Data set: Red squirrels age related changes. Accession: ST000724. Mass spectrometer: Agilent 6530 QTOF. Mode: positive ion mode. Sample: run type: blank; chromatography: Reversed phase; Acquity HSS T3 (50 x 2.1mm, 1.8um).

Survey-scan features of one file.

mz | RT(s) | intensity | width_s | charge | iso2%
306.134 | 506 | 8.3e3 | 5 | 2 | -
297.128 | 506 | 7.9e3 | 5 | 2 | -
374.848 | 506 | 7.9e3 | 5 | 3 | -
571.770 | 506 | 6.7e3 | 4 | 2 | -
349.648 | 506 | 4.6e3 | 5 | 2 | -
611.258 | 506 | 4.0e3 | 5 | 1 | -
574.271 | 506 | 3.8e3 | 4 | 2 | -
397.184 | 506 | 3.6e3 | 5 | 2 | -
406.192 | 506 | 3.4e3 | 4 | 2 | -
401.289 | 506 | 3.2e3 | 4 | 1 | -
366.528 | 506 | 3.2e3 | 7 | - | -
244.664 | 506 | 1.2e4 | 5 | 2 | -
284.885 | 506 | 3.2e3 | 5 | 2 | -
157.086 | 507 | 6.4e3 | 5 | - | -
197.079 | 508 | 1.2e4 | 5 | 1 | -
352.166 | 508 | 9.5e3 | 5 | 1 | -
264.085 | 510 | 5.8e3 | 5 | 1 | -
430.741 | 514 | 5.4e3 | 5 | - | -
430.491 | 514 | 4.7e3 | 5 | 2 | -
130.066 | 515 | 1.2e4 | 5 | 1 | -
128.026 | 516 | 5.0e3 | 5 | - | -
198.053 | 516 | 2.2e4 | 6 | 1 | -
318.182 | 516 | 7.0e3 | 5 | 1 | -
544.196 | 517 | 1.3e4 | 3 | 1 | -
234.079 | 518 | 9.1e3 | 9 | 2 | -
480.213 | 519 | 1.2e4 | 9 | - | -
386.637 | 519 | 7.4e3 | 7 | 2 | -
203.079 | 519 | 5.7e3 | 9 | 2 | -
212.084 | 519 | 4.3e3 | 9 | - | -
539.194 | 519 | 1.8e4 | 6 | 2 | -
271.080 | 519 | 1.4e4 | 5 | - | -
355.686 | 519 | 4.3e3 | 4 | 2 | -
237.128 | 519 | 4.3e3 | 6 | 1 | -
221.133 | 519 | 3.6e3 | 7 | - | -
265.123 | 520 | 2.0e4 | 5 | 1 | -
299.164 | 520 | 1.1e4 | 6 | 1 | -
385.106 | 520 | 9.3e3 | 5 | 1 | -
301.145 | 520 | 6.7e3 | 6 | 1 | -
347.153 | 520 | 6.5e3 | 4 | 1 | -
885.334 | 520 | 5.3e3 | 4 | 2 | -
